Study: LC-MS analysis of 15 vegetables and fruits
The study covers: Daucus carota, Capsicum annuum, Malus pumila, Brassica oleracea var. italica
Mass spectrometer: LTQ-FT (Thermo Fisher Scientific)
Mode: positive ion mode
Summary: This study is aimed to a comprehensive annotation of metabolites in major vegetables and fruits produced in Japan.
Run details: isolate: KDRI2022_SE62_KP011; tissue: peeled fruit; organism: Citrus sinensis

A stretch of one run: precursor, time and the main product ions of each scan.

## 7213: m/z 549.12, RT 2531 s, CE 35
1. 160.90[125]
2. 177.04[375]
3. 188.97[115]
4. 205.05[98]
5. 234.95[153]
6. 247.03[182]
7. 308.17[118]
8. 309.22[179]
9. 315.13[1000]
10. 339.02[259]
11. 356.83[263]
12. 386.24[232]
13. 387.28[125]
14. 420.98[444]
15. 435.45[102]
16. 439.21[102]
17. 469.02[94]
18. 473.11[123]
19. 489.27[235]
20. 498.60[100]
21. 502.40[93]
22. 504.17[282]
23. 505.40[142]
24. 513.34[126]
25. 530.25[189]
26. 531.15[699]
27. 536.49[97]
28. 539.26[138]

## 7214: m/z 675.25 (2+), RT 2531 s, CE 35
1. 349.33[54]
2. 351.13[103]
3. 390.88[38]
4. 407.47[33]
5. 409.20[77]
6. 426.85[47]
7. 427.50[74]
8. 451.28[41]
9. 494.38[31]
10. 495.22[93]
11. 512.72[114]
12. 513.36[1000]
13. 528.39[39]
14. 529.03[38]
15. 570.64[39]
16. 571.40[176]
17. 584.70[44]
18. 589.30[936]
19. 599.32[41]
20. 620.46[59]
21. 631.30[43]
22. 639.17[84]
23. 656.33[133]
24. 657.14[279]
25. 826.42[36]
26. 867.31[32]
27. 890.41[63]
28. 955.02[40]

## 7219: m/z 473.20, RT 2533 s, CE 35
1. 185.10[50]
2. 207.07[99]
3. 214.45[46]
4. 225.10[188]
5. 227.98[38]
6. 245.25[39]
7. 311.17[235]
8. 329.02[140]
9. 351.32[55]
10. 367.16[51]
11. 369.26[249]
12. 371.58[58]
13. 375.39[32]
14. 377.03[75]
15. 385.52[32]
16. 386.95[49]
17. 397.84[37]
18. 409.30[157]
19. 411.32[350]
20. 413.17[127]
21. 419.37[59]
22. 427.24[1000]
23. 429.24[422]
24. 436.98[57]
25. 445.24[58]
26. 455.27[422]
27. 456.27[91]
28. 473.02[36]

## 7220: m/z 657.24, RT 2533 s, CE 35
1. 213.02[68]
2. 231.04[85]
3. 246.96[132]
4. 252.98[40]
5. 265.08[167]
6. 291.03[44]
7. 296.81[61]
8. 339.12[80]
9. 350.67[102]
10. 356.87[99]
11. 375.11[1000]
12. 393.06[444]
13. 410.89[32]
14. 441.36[39]
15. 477.01[170]
16. 493.18[35]
17. 494.57[96]
18. 495.19[411]
19. 512.82[251]
20. 594.84[38]
21. 599.93[51]
22. 603.12[34]
23. 608.31[32]
24. 612.40[47]
25. 613.34[226]
26. 621.06[200]
27. 638.98[447]
28. 644.64[76]

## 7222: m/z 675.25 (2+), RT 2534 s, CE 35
1. 349.20[23]
2. 351.21[35]
3. 409.23[40]
4. 427.28[79]
5. 433.50[20]
6. 513.21[1000]
7. 528.79[43]
8. 531.18[24]
9. 571.34[154]
10. 589.24[667]
11. 613.40[36]
12. 621.34[25]
13. 630.17[30]
14. 631.45[22]
15. 638.88[79]
16. 648.38[23]
17. 654.29[23]
18. 656.40[86]
19. 657.39[86]
20. 747.32[35]
21. 833.07[70]
22. 834.30[26]
23. 890.13[127]
24. 891.10[42]

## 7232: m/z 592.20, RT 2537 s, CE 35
1. 574.22[1000]

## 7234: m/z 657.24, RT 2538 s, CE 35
1. 201.13[43]
2. 230.82[79]
3. 247.11[80]
4. 248.99[67]
5. 264.97[151]
6. 290.97[65]
7. 313.10[34]
8. 338.96[29]
9. 357.05[91]
10. 372.99[29]
11. 375.04[1000]
12. 392.95[468]
13. 409.52[49]
14. 477.09[179]
15. 495.14[309]
16. 512.47[47]
17. 513.17[185]
18. 533.32[43]
19. 566.51[34]
20. 597.21[31]
21. 613.42[182]
22. 621.14[143]
23. 630.06[38]
24. 637.98[81]
25. 639.16[426]
26. 640.18[40]
27. 644.39[76]
28. 648.56[31]

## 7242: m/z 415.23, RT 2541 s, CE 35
1. 177.07[91]
2. 217.14[31]
3. 235.17[643]
4. 237.22[45]
5. 253.14[1000]
6. 325.23[92]
7. 333.74[26]
8. 397.11[166]

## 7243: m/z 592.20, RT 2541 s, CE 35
1. 574.20[1000]

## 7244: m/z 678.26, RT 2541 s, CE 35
1. 193.02[1000]
2. 217.10[134]
3. 301.17[124]
4. 375.02[261]
5. 392.87[163]
6. 403.49[121]
7. 410.96[172]
8. 429.72[115]
9. 431.18[466]
10. 433.06[154]
11. 497.09[196]
12. 498.16[195]
13. 501.37[122]
14. 513.10[115]
15. 515.37[417]
16. 516.34[163]
17. 517.78[219]
18. 531.58[213]
19. 544.41[459]
20. 591.34[311]
21. 632.39[154]
22. 633.07[174]
23. 641.64[254]
24. 648.88[156]
25. 652.92[139]
26. 659.30[465]
27. 660.22[601]
28. 669.18[279]

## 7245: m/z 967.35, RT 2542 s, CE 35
1. 543.27[421]
2. 554.01[207]
3. 578.20[162]
4. 602.38[286]
5. 613.39[175]
6. 626.53[153]
7. 637.26[244]
8. 647.42[241]
9. 687.39[384]
10. 703.22[344]
11. 725.52[925]
12. 742.99[194]
13. 743.63[260]
14. 757.05[161]
15. 761.48[298]
16. 812.63[211]
17. 823.18[445]
18. 829.50[318]
19. 854.04[270]
20. 882.03[214]
21. 895.01[225]
22. 896.94[328]
23. 906.05[1000]
24. 907.88[339]
25. 910.57[369]
26. 930.36[637]
27. 937.15[658]
28. 949.05[163]

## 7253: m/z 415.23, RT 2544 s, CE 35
1. 177.08[89]
2. 217.10[40]
3. 235.11[793]
4. 253.10[1000]
5. 397.21[261]

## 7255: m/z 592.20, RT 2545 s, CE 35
1. 574.20[1000]

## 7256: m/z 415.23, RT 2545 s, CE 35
1. 177.16[66]
2. 178.05[115]
3. 218.18[58]
4. 235.09[312]
5. 236.15[714]
6. 253.12[507]
7. 254.18[1000]
8. 303.24[33]
9. 325.54[135]
10. 328.18[23]
11. 334.09[119]
12. 334.78[20]
13. 357.95[22]
14. 371.11[27]
15. 373.31[45]
16. 373.97[26]
17. 384.21[62]
18. 398.26[436]
19. 399.15[21]

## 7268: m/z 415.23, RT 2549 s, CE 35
1. 177.10[105]
2. 217.12[41]
3. 235.09[869]
4. 253.11[1000]
5. 397.12[276]

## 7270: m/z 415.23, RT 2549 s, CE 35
1. 177.00[61]
2. 178.08[59]
3. 218.16[41]
4. 235.15[415]
5. 236.19[770]
6. 253.09[507]
7. 254.14[1000]
8. 398.09[418]

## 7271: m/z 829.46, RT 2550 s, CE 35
1. 254.53[165]
2. 361.35[248]
3. 374.47[147]
4. 454.36[107]
5. 519.36[274]
6. 520.28[287]
7. 521.33[1000]
8. 523.36[113]
9. 596.18[155]
10. 601.91[64]
11. 623.37[171]
12. 630.85[176]
13. 631.66[245]
14. 635.59[73]
15. 648.29[101]
16. 663.35[251]
17. 667.50[356]
18. 682.28[350]
19. 683.20[542]
20. 716.51[114]
21. 742.35[205]
22. 747.94[234]
23. 762.94[65]
24. 770.30[91]
25. 771.57[71]
26. 772.58[154]
27. 808.68[145]
28. 811.25[198]

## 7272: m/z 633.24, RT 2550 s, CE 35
1. 308.36[75]
2. 326.25[1000]
3. 327.19[387]
4. 331.14[565]
5. 375.12[564]
6. 385.34[117]
7. 393.03[842]
8. 410.95[218]
9. 470.50[165]
10. 471.37[114]
11. 483.08[130]
12. 487.29[164]
13. 510.40[227]
14. 511.38[113]
15. 528.15[87]
16. 562.51[71]
17. 565.77[84]
18. 567.11[82]
19. 570.35[86]
20. 571.15[109]
21. 573.24[84]
22. 579.35[84]
23. 589.65[112]
24. 597.15[77]
25. 598.46[116]
26. 614.41[439]
27. 615.22[644]
28. 623.48[77]

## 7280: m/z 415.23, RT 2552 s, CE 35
1. 177.01[80]
2. 178.10[74]
3. 218.14[27]
4. 235.09[300]
5. 236.08[810]
6. 253.11[386]
7. 254.19[1000]
8. 398.06[440]

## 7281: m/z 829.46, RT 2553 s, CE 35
1. 272.03[155]
2. 361.18[210]
3. 389.34[71]
4. 434.37[98]
5. 437.07[69]
6. 445.20[78]
7. 497.80[76]
8. 519.32[454]
9. 520.30[742]
10. 521.29[564]
11. 563.20[63]
12. 631.94[69]
13. 643.44[90]
14. 648.41[117]
15. 665.81[75]
16. 666.75[122]
17. 667.37[79]
18. 681.35[148]
19. 682.29[1000]
20. 683.14[944]
21. 686.38[96]
22. 707.87[108]
23. 743.61[110]
24. 769.11[110]
25. 777.74[125]
26. 785.55[76]
27. 802.61[309]
28. 811.16[262]

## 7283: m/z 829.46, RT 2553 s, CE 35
1. 326.17[221]
2. 362.24[200]
3. 407.55[281]
4. 421.68[297]
5. 467.15[130]
6. 471.14[387]
7. 496.98[116]
8. 519.13[147]
9. 520.27[296]
10. 521.40[318]
11. 522.24[108]
12. 546.85[169]
13. 575.25[112]
14. 619.55[279]
15. 626.55[175]
16. 630.46[569]
17. 638.07[114]
18. 650.29[219]
19. 667.19[137]
20. 667.98[134]
21. 668.63[344]
22. 699.54[208]
23. 758.52[206]
24. 769.10[366]
25. 772.64[145]
26. 785.43[354]
27. 793.30[365]
28. 812.46[1000]

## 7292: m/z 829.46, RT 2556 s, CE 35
1. 300.12[324]
2. 345.39[117]
3. 361.12[854]
4. 504.31[136]
5. 519.24[510]
6. 520.18[915]
7. 521.28[1000]
8. 585.49[126]
9. 608.30[113]
10. 631.56[461]
11. 643.84[93]
12. 653.59[208]
13. 666.16[458]
14. 667.23[236]
15. 673.41[184]
16. 681.82[882]
17. 683.28[545]
18. 709.27[140]
19. 714.48[220]
20. 746.45[291]
21. 755.58[433]
22. 785.29[276]
23. 792.29[179]
24. 809.72[365]
25. 810.73[341]
26. 811.66[209]
27. 812.95[325]
28. 820.77[346]

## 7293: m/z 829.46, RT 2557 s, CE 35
1. 307.44[176]
2. 322.35[293]
3. 345.23[281]
4. 362.39[488]
5. 392.05[275]
6. 416.20[119]
7. 427.13[216]
8. 437.49[141]
9. 438.36[117]
10. 471.14[1000]
11. 497.32[192]
12. 513.12[412]
13. 522.16[686]
14. 582.47[154]
15. 609.03[228]
16. 649.85[107]
17. 657.08[130]
18. 667.35[257]
19. 667.98[490]
20. 668.70[107]
21. 682.20[135]
22. 683.26[145]
23. 684.15[152]
24. 695.51[215]
25. 697.38[311]
26. 698.91[114]
27. 723.72[343]
28. 812.23[700]

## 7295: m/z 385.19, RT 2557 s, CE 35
1. 136.93[39]
2. 205.23[39]
3. 223.12[1000]
4. 276.75[30]
5. 295.04[81]
6. 325.02[47]
7. 327.35[36]
8. 348.85[81]
9. 353.03[25]
10. 357.31[31]
11. 367.06[434]
12. 368.02[26]

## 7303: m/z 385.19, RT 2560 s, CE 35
1. 136.97[56]
2. 223.14[1000]
3. 276.87[26]
4. 295.11[39]
5. 324.63[27]
6. 343.26[22]
7. 367.08[210]

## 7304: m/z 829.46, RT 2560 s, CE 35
1. 272.15[78]
2. 341.03[65]
3. 361.57[195]
4. 407.01[106]
5. 420.52[81]
6. 425.38[84]
7. 450.79[95]
8. 463.60[77]
9. 471.16[1000]
10. 519.49[204]
11. 520.45[138]
12. 521.31[155]
13. 523.85[68]
14. 630.88[115]
15. 632.63[149]
16. 636.47[164]
17. 650.30[98]
18. 656.65[151]
19. 667.03[90]
20. 668.60[140]
21. 684.43[146]
22. 686.51[168]
23. 739.03[317]
24. 741.49[65]
25. 771.46[92]
26. 786.57[171]
27. 794.76[121]
28. 812.16[321]

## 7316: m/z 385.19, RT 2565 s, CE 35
1. 137.02[54]
2. 223.01[1000]
3. 294.87[24]
4. 367.12[85]

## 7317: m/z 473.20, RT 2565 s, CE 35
1. 146.08[64]
2. 214.24[73]
3. 240.67[69]
4. 282.90[73]
5. 296.24[62]
6. 311.12[698]
7. 329.43[88]
8. 341.19[76]
9. 367.08[105]
10. 368.30[75]
11. 369.30[217]
12. 387.16[137]
13. 393.34[104]
14. 408.07[74]
15. 409.07[143]
16. 410.43[136]
17. 411.21[181]
18. 412.58[78]
19. 419.20[65]
20. 426.39[195]
21. 427.29[806]
22. 428.25[105]
23. 429.27[1000]
24. 437.58[63]
25. 442.06[85]
26. 454.29[128]
27. 455.20[785]
28. 456.06[67]

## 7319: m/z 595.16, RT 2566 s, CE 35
1. 343.09[95]
2. 367.19[20]
3. 397.22[39]
4. 427.14[33]
5. 445.14[215]
6. 449.23[54]
7. 463.12[1000]
8. 475.13[31]
9. 577.00[53]

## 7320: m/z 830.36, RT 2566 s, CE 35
1. 300.87[59]
2. 325.13[114]
3. 361.22[215]
4. 362.20[398]
5. 369.15[55]
6. 425.07[52]
7. 435.28[55]
8. 471.06[1000]
9. 483.13[56]
10. 490.17[52]
11. 520.41[91]
12. 521.41[77]
13. 631.44[100]
14. 632.52[284]
15. 636.27[84]
16. 649.12[93]
17. 668.51[52]
18. 683.26[108]
19. 696.19[224]
20. 727.65[58]
21. 728.34[61]
22. 750.52[63]
23. 794.40[147]
24. 811.33[86]
25. 812.31[383]
26. 814.44[202]
27. 817.55[133]
28. 820.40[65]
